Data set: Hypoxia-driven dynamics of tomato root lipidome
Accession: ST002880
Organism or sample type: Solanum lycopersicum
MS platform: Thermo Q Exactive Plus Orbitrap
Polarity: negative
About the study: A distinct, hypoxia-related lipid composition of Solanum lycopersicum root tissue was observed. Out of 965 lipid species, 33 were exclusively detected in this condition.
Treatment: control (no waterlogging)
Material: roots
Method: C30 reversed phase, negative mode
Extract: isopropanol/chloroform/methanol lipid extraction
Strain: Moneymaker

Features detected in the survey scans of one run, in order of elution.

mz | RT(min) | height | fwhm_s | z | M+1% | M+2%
113.0240 | 26.71 | 1.2e5 | 11 | - | - | -
165.0400 | 26.73 | 2.4e5 | 6 | - | - | -
160.8878 | 26.73 | 1.4e5 | 19 | - | - | -
224.8799 | 26.76 | 8.2e5 | 165 | - | - | -
221.8784 | 26.76 | 8.0e5 | 160 | - | - | -
218.8775 | 26.76 | 7.5e5 | 160 | - | - | -
188.8870 | 26.76 | 6.1e5 | 165 | - | - | -
162.8925 | 26.76 | 5.9e5 | 167 | - | - | -
187.8881 | 26.76 | 5.8e5 | 165 | - | - | -
184.8890 | 26.76 | 5.7e5 | 163 | 1 | 7 | 65
160.8917 | 26.76 | 4.3e5 | 165 | - | - | -
159.8929 | 26.76 | 4.0e5 | 139 | - | - | -
239.0596 | 26.76 | 3.9e5 | 8 | - | - | -
156.8938 | 26.76 | 3.7e5 | 167 | - | - | -
189.8883 | 26.76 | 3.4e5 | 165 | - | - | -
313.0789 | 26.76 | 2.8e5 | 6 | - | - | -
161.8931 | 26.76 | 2.4e5 | 162 | - | - | -
164.8945 | 26.76 | 2.3e5 | 165 | - | - | -
158.8922 | 26.76 | 2.2e5 | 157 | - | - | -
140.8988 | 26.76 | 1.0e5 | 53 | - | - | -
143.8978 | 26.76 | 9.3e4 | 52 | - | - | -
144.8967 | 26.76 | 9.1e4 | 97 | - | - | -
927.7302 | 26.79 | 5.7e5 | 10 | 1 | 62 | 20
134.9206 | 26.79 | 1.0e5 | 26 | - | - | -
146.9223 | 26.84 | 2.2e5 | 11 | - | - | -
439.0518 | 26.84 | 1.7e5 | 87 | - | - | -
192.8897 | 26.95 | 3.5e5 | 165 | - | - | -
313.0787 | 26.95 | 2.7e5 | 8 | - | - | -
112.9801 | 26.95 | 2.0e5 | 45 | - | - | -
146.8974 | 26.95 | 1.2e5 | 162 | - | - | -
194.8825 | 26.95 | 9.8e4 | 47 | - | - | -
112.9463 | 26.95 | 8.4e4 | 18 | - | - | -
198.9219 | 26.98 | 9.5e4 | 385 | - | - | -
183.8971 | 27.00 | 8.2e4 | 137 | - | - | -
163.8394 | 27.08 | 2.8e5 | 37 | - | - | -
146.9224 | 27.08 | 2.3e5 | 19 | - | - | -
167.8333 | 27.08 | 9.0e4 | 16 | - | - | -
197.8516 | 27.08 | 8.5e4 | 84 | - | - | -
239.0596 | 27.11 | 6.2e5 | 6 | - | - | -
313.0788 | 27.11 | 4.6e5 | 6 | - | - | -
